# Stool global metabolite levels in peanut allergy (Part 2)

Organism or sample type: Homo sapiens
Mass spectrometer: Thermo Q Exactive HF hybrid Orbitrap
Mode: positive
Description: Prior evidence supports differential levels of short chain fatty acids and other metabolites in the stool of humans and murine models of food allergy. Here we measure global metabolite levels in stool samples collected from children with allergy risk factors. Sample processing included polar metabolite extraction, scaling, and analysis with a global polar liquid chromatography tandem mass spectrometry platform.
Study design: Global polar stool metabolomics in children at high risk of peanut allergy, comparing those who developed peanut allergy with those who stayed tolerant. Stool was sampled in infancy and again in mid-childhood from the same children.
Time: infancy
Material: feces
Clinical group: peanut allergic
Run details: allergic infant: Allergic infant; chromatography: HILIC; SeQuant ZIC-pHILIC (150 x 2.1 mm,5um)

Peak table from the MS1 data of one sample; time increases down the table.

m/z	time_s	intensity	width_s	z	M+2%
338.3421	158	2.0e5	29	-	-
300.1994	173	3.5e5	15	2	-
452.3233	173	2.0e5	14	1	-
260.1932	173	1.5e5	15	-	-
317.2867	173	1.2e5	15	-	-
283.2622	173	1.2e5	10	-	-
326.3054	173	9.9e4	13	-	-
394.2876	173	9.7e4	18	-	-
314.2695	174	3.4e5	12	1	-
101.0603	174	2.7e5	11	-	-
300.1981	174	2.6e5	18	2	-
271.2270	174	2.4e5	12	1	-
545.3132	174	2.3e5	15	1	-
562.3382	174	2.1e5	14	-	-
328.3208	174	1.9e5	14	1	-
318.3013	174	1.8e5	10	1	-
645.2920	174	1.8e5	16	1	-
328.2492	174	1.8e5	16	1	-
532.3312	174	1.3e5	17	1	-
147.0656	174	1.2e5	15	-	-
283.2641	174	1.0e5	15	-	-
284.2939	174	1.0e5	15	-	-
284.2958	174	9.9e4	15	-	-
111.0446	174	9.1e4	12	-	-
534.3466	175	5.5e5	9	1	-
300.2899	175	4.4e5	12	1	-
281.2476	175	3.6e5	14	1	-
330.2627	175	3.1e5	8	-	-
288.2534	175	2.7e5	11	1	-
316.1364	175	1.8e5	20	-	-
307.2178	175	1.7e5	16	-	-
129.0551	175	1.6e5	14	-	-
327.0069	175	1.4e5	17	-	-
318.2990	175	1.3e5	16	1	-
280.2346	175	1.1e5	17	-	-
311.1841	175	9.8e4	15	-	-
647.3069	175	9.1e4	17	1	-
351.1785	175	8.7e4	15	-	-
105.0704	177	2.5e5	8	-	-
535.3474	177	1.2e5	18	-	-
